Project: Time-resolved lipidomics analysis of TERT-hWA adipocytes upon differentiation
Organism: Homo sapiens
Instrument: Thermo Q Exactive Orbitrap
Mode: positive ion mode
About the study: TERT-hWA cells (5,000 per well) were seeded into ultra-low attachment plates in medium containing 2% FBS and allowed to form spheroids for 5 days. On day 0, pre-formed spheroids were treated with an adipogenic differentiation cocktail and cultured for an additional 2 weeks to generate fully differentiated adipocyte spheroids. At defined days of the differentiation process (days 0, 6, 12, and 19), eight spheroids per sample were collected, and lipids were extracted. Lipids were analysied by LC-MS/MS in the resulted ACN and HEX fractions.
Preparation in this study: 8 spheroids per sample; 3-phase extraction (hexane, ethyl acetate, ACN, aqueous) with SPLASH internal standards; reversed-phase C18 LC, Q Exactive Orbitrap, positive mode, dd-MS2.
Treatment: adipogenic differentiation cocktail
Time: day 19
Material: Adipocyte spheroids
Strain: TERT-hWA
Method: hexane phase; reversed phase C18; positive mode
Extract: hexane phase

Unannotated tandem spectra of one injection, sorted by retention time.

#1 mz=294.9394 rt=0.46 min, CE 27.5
strong (>30%): 80.949 90.977 158.964 164.921
medium (5-30%): 65.926 65.928 96.922 97.007 244.902
weak (<5%): 226.892

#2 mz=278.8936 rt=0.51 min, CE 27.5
strong (>30%): 80.949 149.024
medium (5-30%): 57.071 90.977 164.921 167.034 191.070 209.081
weak (<5%): 87.045 97.008

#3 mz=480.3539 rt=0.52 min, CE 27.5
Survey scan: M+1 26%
strong (>30%): 80.948 82.946 90.977 97.008 117.870 164.921 189.785 279.887 319.708 432.145

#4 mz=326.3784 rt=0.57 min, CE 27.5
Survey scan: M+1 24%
strong (>30%): 326.379
medium (5-30%): 65.885 98.985 159.042
weak (<5%): 59.050 65.884 80.948 97.007 117.091 164.921

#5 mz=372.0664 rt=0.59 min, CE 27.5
strong (>30%): 97.006 97.009 107.967 149.161 155.965 164.921 174.992 196.027 221.127 327.078

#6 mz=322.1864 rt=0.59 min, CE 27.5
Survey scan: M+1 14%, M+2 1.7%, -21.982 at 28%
strong (>30%): 57.071 82.002 82.945 85.016 90.977 97.006 97.009 157.050 187.097

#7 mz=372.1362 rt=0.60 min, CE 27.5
strong (>30%): 66.038
medium (5-30%): 52.074 90.977 97.006 98.985 159.042 174.993 183.946 248.202 327.079

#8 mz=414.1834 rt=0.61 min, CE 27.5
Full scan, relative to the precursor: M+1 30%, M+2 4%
strong (>30%): 56.913 79.028 90.977 97.006 97.009 114.005 164.921 227.216 327.078 369.125

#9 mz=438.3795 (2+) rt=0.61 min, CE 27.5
strong (>30%): 66.393 89.060 133.086 164.921 239.149
medium (5-30%): 66.391 90.977 97.007 133.091 177.112

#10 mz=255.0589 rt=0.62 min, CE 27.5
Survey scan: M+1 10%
strong (>30%): 95.086 97.009 98.985 195.139 255.059
medium (5-30%): 57.071 80.949 128.954 140.032 237.186

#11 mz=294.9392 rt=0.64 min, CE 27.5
strong (>30%): 80.949 90.977 164.921
medium (5-30%): 97.008 158.965
weak (<5%): 59.050 244.902 286.949

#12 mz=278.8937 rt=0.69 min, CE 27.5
strong (>30%): 80.949 149.024
medium (5-30%): 57.071 90.977 101.060 164.921 167.034 191.071 209.081
weak (<5%): 97.007

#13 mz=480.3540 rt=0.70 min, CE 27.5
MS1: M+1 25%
strong (>30%): 70.967 80.949 90.977 97.008 110.096 199.779

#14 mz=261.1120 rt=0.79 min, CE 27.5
strong (>30%): 261.112
medium (5-30%): 135.003 243.101
weak (<5%): 129.053 217.105

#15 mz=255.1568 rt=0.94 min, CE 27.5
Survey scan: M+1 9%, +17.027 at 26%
strong (>30%): 255.157
medium (5-30%): 69.071 80.949 85.066 95.086 97.006 121.102 195.138
weak (<5%): 81.071 88.022

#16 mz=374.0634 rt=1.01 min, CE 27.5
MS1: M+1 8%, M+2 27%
strong (>30%): 65.988 65.990 80.949 97.008 98.985 159.042 174.993 176.990
medium (5-30%): 73.901 235.050

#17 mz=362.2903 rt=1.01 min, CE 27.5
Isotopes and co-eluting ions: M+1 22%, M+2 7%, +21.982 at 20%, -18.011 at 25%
strong (>30%): 80.948 95.086 97.007 113.061 129.019 131.071 164.921 174.953 203.020 242.045

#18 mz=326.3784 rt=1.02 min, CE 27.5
strong (>30%): 98.985 326.379
medium (5-30%): 80.949 159.042 174.992
weak (<5%): 57.071 59.050 82.946 117.092 164.921

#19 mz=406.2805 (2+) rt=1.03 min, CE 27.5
strong (>30%): 66.392 66.394 97.008 164.921 185.081 222.879
medium (5-30%): 66.395 80.949 129.018 265.061

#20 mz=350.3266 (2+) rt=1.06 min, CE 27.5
strong (>30%): 66.394 80.949 89.060 151.097 164.921
medium (5-30%): 57.071 66.396 71.086 97.008 133.086

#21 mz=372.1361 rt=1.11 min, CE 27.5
strong (>30%): 57.071 80.949 82.946 97.006 207.102 209.911 240.985 263.164 323.143 327.078

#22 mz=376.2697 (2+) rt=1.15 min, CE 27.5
strong (>30%): 66.562 80.949 97.007 164.921
medium (5-30%): 82.946 211.097 379.391 480.104 494.742 739.935

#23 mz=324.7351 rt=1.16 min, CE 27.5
strong (>30%): 65.990 80.949 279.123
medium (5-30%): 82.946 96.922 97.006 149.024 219.175 279.077 297.088

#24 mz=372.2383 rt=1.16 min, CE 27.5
strong (>30%): 57.071 80.949 82.946 97.008 140.903 207.102 225.113
medium (5-30%): 98.985 253.108 309.170

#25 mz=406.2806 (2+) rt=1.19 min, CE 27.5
strong (>30%): 66.415 66.417 164.921 185.081 222.880
medium (5-30%): 80.949 82.946 97.006 97.008 507.881

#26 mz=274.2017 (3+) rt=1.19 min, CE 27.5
strong (>30%): 66.394 66.396 80.949 97.006 144.066
medium (5-30%): 97.009 107.381 239.129 473.143 750.887

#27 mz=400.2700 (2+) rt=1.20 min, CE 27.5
strong (>30%): 66.349 80.949 97.007 164.921 222.880
medium (5-30%): 66.347 96.922 224.877 284.850 771.319

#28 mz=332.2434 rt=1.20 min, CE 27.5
strong (>30%): 65.996 80.949 97.008 286.127
medium (5-30%): 65.998 82.946 98.985 149.060 164.921 213.112

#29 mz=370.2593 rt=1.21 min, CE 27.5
strong (>30%): 80.949 240.088 277.107 278.111 328.082
medium (5-30%): 82.946 97.008 204.066 289.845 296.150

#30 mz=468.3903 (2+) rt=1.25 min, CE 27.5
strong (>30%): 66.355 66.357 80.949 89.060 133.086 164.921 177.113 222.880 283.176
medium (5-30%): 97.006

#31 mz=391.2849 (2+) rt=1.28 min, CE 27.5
strong (>30%): 65.869 149.024
medium (5-30%): 65.867 71.086 80.949 97.006 97.009 167.034 191.071 209.081

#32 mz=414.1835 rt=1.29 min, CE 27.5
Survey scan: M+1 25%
strong (>30%): 80.949 82.946 97.008 151.957 164.921 177.839 180.895 195.977 312.295 327.078

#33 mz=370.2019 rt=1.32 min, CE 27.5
strong (>30%): 80.949 97.006 237.113 328.082
medium (5-30%): 82.946 100.076 164.921 314.151 327.079 341.329

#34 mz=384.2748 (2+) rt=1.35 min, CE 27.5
strong (>30%): 66.401 66.403 80.949 102.092
medium (5-30%): 66.394 66.396 82.946 97.006 123.117 164.921

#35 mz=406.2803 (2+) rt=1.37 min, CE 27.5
strong (>30%): 66.037 80.949 164.921 185.081 222.880
medium (5-30%): 66.039 82.945 97.006 97.009 802.206

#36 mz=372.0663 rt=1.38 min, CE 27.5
strong (>30%): 80.949 82.946 97.007 98.985 174.992 221.081 253.108 327.079
medium (5-30%): 167.062 254.769

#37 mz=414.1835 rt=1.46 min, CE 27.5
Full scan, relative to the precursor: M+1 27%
strong (>30%): 80.949 82.946 88.113 97.006 97.009 102.128 164.921 251.163 327.078 410.803

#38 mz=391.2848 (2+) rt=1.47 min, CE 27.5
strong (>30%): 65.971 65.973 149.024
medium (5-30%): 71.086 80.949 97.006 167.034 209.081 252.802 306.852

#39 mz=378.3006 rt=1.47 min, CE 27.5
strong (>30%): 102.128
medium (5-30%): 66.066 66.068 80.949 82.946 97.008 129.019 185.081
weak (<5%): 154.970 164.921

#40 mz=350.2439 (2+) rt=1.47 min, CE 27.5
strong (>30%): 74.097
medium (5-30%): 66.395 71.086 80.948 89.060 151.097 164.921
weak (<5%): 66.398 97.007 241.030

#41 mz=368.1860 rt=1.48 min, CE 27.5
strong (>30%): 80.949 97.008 101.060 164.921 238.992
medium (5-30%): 72.026 82.946 143.878 190.105 291.259

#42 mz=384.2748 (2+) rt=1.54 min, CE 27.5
strong (>30%): 65.959 80.949 102.092 237.112 283.154 293.176 339.216
medium (5-30%): 82.945 97.005 164.921

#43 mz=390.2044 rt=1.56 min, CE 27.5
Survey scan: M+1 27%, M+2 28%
strong (>30%): 65.991 65.993 80.949 97.006 243.043
medium (5-30%): 82.946 97.009 164.921 166.880 217.008

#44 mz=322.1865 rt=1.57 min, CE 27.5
strong (>30%): 65.985 80.949
medium (5-30%): 59.895 72.067 97.005 97.009 187.097 221.118 234.158 249.161

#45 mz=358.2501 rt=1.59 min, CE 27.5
strong (>30%): 91.055 149.024
medium (5-30%): 97.006 97.009 164.921 191.071 205.087 209.082 215.083 275.141

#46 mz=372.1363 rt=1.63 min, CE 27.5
strong (>30%): 60.082 80.949 97.007 98.985 174.993 281.212
medium (5-30%): 57.071 95.105 136.061 250.999

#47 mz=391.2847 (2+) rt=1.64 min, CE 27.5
strong (>30%): 65.654 97.007 149.024
medium (5-30%): 57.071 71.086 80.949 167.034 191.071 209.081 306.852

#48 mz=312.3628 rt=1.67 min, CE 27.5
strong (>30%): 211.133 312.363
weak (<5%): 80.949 91.055 97.006 97.009 98.985 149.024 165.091 267.196

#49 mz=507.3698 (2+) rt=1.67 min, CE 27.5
strong (>30%): 89.060 97.008 133.086 177.112
medium (5-30%): 71.086 85.102 87.045 155.099 199.126 757.362

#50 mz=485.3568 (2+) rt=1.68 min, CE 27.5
strong (>30%): 89.060 133.086 177.112
medium (5-30%): 71.086 85.102 87.045 97.007 149.118 199.126 485.359

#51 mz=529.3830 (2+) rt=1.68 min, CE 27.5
strong (>30%): 89.060 97.007 133.086 177.112
medium (5-30%): 85.102 87.045 102.068 221.139 610.662 666.168

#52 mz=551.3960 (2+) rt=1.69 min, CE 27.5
strong (>30%): 80.949 89.060 97.006 133.086 221.139
medium (5-30%): 97.009 177.112 392.008 962.681 1004.110

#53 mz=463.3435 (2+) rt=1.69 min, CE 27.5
strong (>30%): 66.398 89.060 133.086 177.112
medium (5-30%): 66.400 71.086 80.948 85.102 87.045 97.008

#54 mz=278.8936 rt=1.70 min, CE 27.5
strong (>30%): 80.949 149.024
medium (5-30%): 57.071 90.977 97.007 101.060 164.921 167.034 191.071 209.081

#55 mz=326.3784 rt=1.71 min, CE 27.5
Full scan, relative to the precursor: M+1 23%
strong (>30%): 326.379
medium (5-30%): 65.892 80.949 98.985
weak (<5%): 59.050 65.890 82.946 97.006 159.042 174.992

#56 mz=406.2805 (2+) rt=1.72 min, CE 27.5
strong (>30%): 66.159 80.948 164.921 222.880
medium (5-30%): 66.157 82.946 97.006 97.009 185.081 244.570

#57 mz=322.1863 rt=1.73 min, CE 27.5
strong (>30%): 80.949 89.060 97.008 157.050 187.097 228.883
medium (5-30%): 137.021 159.089 174.002 287.266

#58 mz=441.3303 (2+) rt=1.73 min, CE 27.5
strong (>30%): 66.187 89.060 133.086 177.112 223.119
medium (5-30%): 71.086 87.045 97.008 155.099 219.174

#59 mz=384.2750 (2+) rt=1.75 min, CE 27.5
strong (>30%): 66.398 66.404 66.405 80.949 97.006 97.009 102.092 164.921
medium (5-30%): 82.946 585.374

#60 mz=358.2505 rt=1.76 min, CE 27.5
strong (>30%): 91.055 149.024 164.921
medium (5-30%): 80.948 97.007 204.074 215.084 227.999 262.955 340.745

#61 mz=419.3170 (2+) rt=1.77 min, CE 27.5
strong (>30%): 66.367 89.060 97.007 133.086 177.112
medium (5-30%): 71.086 80.949 85.102 87.045 149.118

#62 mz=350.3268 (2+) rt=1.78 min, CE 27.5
strong (>30%): 89.060 97.008 151.097 164.921
medium (5-30%): 69.173 80.948 85.102 90.977 133.086 228.644

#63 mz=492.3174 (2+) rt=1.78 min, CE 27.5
strong (>30%): 75.112 80.949 97.007 133.086 199.798 220.935 306.854 340.376 374.765 980.350

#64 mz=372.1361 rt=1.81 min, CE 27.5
strong (>30%): 80.949 90.977 97.008 98.985 327.079
medium (5-30%): 91.058 185.929 277.108 342.923 347.236

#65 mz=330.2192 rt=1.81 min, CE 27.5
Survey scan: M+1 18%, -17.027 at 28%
strong (>30%): 80.949 97.008 98.985 159.042 215.083 275.142
medium (5-30%): 132.059 224.272 280.290 303.123

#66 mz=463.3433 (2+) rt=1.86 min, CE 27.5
strong (>30%): 66.221 89.060 133.086 177.113
medium (5-30%): 71.086 85.102 124.081 149.118 199.126 221.139

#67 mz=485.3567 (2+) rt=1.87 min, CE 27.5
strong (>30%): 89.060 97.006 133.086
medium (5-30%): 80.949 85.102 97.009 164.921 177.112 221.138 485.358

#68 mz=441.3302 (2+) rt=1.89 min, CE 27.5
strong (>30%): 89.060 133.086 177.112
medium (5-30%): 66.160 71.086 85.102 102.068 107.071 149.118 199.126

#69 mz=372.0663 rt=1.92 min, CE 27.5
strong (>30%): 80.948 82.946 97.006 97.009 98.985 174.993 251.001 327.077 340.260 367.090

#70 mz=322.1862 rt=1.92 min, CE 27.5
strong (>30%): 80.949 86.964 89.060 97.005 97.008 157.050 161.081 183.930 187.097 258.056

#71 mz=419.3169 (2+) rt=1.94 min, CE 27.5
strong (>30%): 66.397 89.060 133.086 177.112
medium (5-30%): 66.399 71.086 80.948 85.102 149.117 164.921

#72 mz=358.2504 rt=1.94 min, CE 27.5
strong (>30%): 91.055 97.006 149.024 164.921 215.084
medium (5-30%): 80.949 90.977 159.021 230.240 295.227

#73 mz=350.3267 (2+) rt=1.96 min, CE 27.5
strong (>30%): 65.724 89.060 97.007 151.097 164.921
medium (5-30%): 65.722 80.948 90.977 133.086 222.880

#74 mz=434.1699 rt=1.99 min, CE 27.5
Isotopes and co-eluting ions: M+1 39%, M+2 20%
strong (>30%): 80.949 97.008 164.921
medium (5-30%): 59.945 82.946 107.086 173.990 180.895 306.853 323.915

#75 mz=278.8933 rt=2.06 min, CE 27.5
strong (>30%): 80.949 149.024
medium (5-30%): 57.071 65.911 167.034 191.071 209.081
weak (<5%): 90.977 97.009 101.060

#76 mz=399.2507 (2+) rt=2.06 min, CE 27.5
strong (>30%): 66.398 66.403 66.404 66.406 80.949 97.007 164.921 199.073 222.880 231.078

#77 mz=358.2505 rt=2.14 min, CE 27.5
strong (>30%): 91.055 97.007 149.024 164.921 215.084
medium (5-30%): 60.082 190.981 209.081 246.928 275.141

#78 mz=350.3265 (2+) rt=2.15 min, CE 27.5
strong (>30%): 66.398 89.060 151.097 164.921
medium (5-30%): 66.396 66.404 66.405 97.008 147.065 165.076

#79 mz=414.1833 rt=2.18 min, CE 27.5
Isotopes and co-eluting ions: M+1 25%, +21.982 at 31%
strong (>30%): 80.949 90.977 97.008 165.092 327.079 327.722
medium (5-30%): 82.946 164.921 271.155 320.667

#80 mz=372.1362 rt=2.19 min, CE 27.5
strong (>30%): 74.097 80.949 97.008 174.993 327.080
medium (5-30%): 90.977 98.985 207.229 286.010 296.034

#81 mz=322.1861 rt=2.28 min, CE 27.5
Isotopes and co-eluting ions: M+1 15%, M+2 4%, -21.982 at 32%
strong (>30%): 57.071 59.050 80.949 96.965 97.009 143.071 157.050 187.097 208.896 211.265

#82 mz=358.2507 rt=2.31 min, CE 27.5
strong (>30%): 91.055 149.024 164.921
medium (5-30%): 97.005 97.009 209.081 215.084 222.879 253.214 271.145

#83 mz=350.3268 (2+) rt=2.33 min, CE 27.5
strong (>30%): 66.393 89.060 151.097 164.921
medium (5-30%): 80.949 97.006 103.039 119.071 147.065 165.076

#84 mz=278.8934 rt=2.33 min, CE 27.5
strong (>30%): 80.949 149.024
medium (5-30%): 57.071 90.977 164.921 167.034 191.071 209.081
weak (<5%): 101.060

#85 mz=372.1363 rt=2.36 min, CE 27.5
strong (>30%): 80.949 97.006 97.009 98.985 174.993 251.001 327.078
medium (5-30%): 260.146 333.159 368.764

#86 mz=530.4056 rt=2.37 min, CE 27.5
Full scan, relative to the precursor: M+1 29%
strong (>30%): 61.971 80.948 89.060 97.006 133.086 164.921 165.091 209.117
medium (5-30%): 97.009

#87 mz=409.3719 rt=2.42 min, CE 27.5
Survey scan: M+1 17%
strong (>30%): 80.949 89.060 90.977 97.006 97.008 133.086 164.921 195.123 196.127 252.051

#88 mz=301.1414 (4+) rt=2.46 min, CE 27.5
strong (>30%): 164.921 301.142
medium (5-30%): 97.008 180.895 232.909 284.267
weak (<5%): 539.801

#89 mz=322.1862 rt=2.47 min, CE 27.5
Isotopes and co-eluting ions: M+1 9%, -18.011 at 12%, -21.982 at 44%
strong (>30%): 80.948 97.007 147.998 187.097
medium (5-30%): 55.960 59.976 154.969 193.813 198.909 204.036

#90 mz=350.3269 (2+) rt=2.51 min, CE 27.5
strong (>30%): 66.322 89.060 151.097 164.921
medium (5-30%): 71.086 80.949 90.977 107.071 133.086 227.201

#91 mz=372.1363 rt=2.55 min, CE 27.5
strong (>30%): 71.086 80.949 85.102 90.977 97.005 97.008 98.985 164.920 174.992 327.078

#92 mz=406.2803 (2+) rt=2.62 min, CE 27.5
strong (>30%): 66.035 164.921 185.081 222.880
medium (5-30%): 80.949 82.946 97.009 105.071 302.154 667.467

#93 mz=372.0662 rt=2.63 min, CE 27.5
strong (>30%): 65.988 65.990 97.008
medium (5-30%): 62.069 90.977 98.985 122.069 135.127 174.992 327.078

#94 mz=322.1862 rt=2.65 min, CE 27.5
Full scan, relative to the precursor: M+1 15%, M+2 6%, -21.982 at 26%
strong (>30%): 71.086 80.949 89.060 93.052 97.006 97.009 154.969 157.050 159.098 187.097

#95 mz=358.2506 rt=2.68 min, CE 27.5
strong (>30%): 91.055 97.009 149.023 164.921 215.084
medium (5-30%): 97.005 159.021 209.081 222.880 275.141

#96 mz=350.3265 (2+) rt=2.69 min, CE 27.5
strong (>30%): 65.784 89.060 151.097 164.921
medium (5-30%): 80.949 90.977 97.007 107.071 222.880 677.210

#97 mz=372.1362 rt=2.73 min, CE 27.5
strong (>30%): 80.949 82.946 90.977 97.007 98.985 134.089 174.993 305.979 327.078 357.692

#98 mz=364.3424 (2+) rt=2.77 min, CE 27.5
strong (>30%): 66.056 89.060 90.977 151.097 164.921 306.852
medium (5-30%): 80.949 82.946 97.008 133.086

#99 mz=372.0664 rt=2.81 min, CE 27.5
strong (>30%): 80.949 97.007 98.985 140.932 174.993 181.229 192.784 283.263 310.013 327.078

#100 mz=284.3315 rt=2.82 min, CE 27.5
strong (>30%): 284.332
medium (5-30%): 80.949 90.977 97.008 164.921
weak (<5%): 133.086 147.998 181.949 214.752 239.149
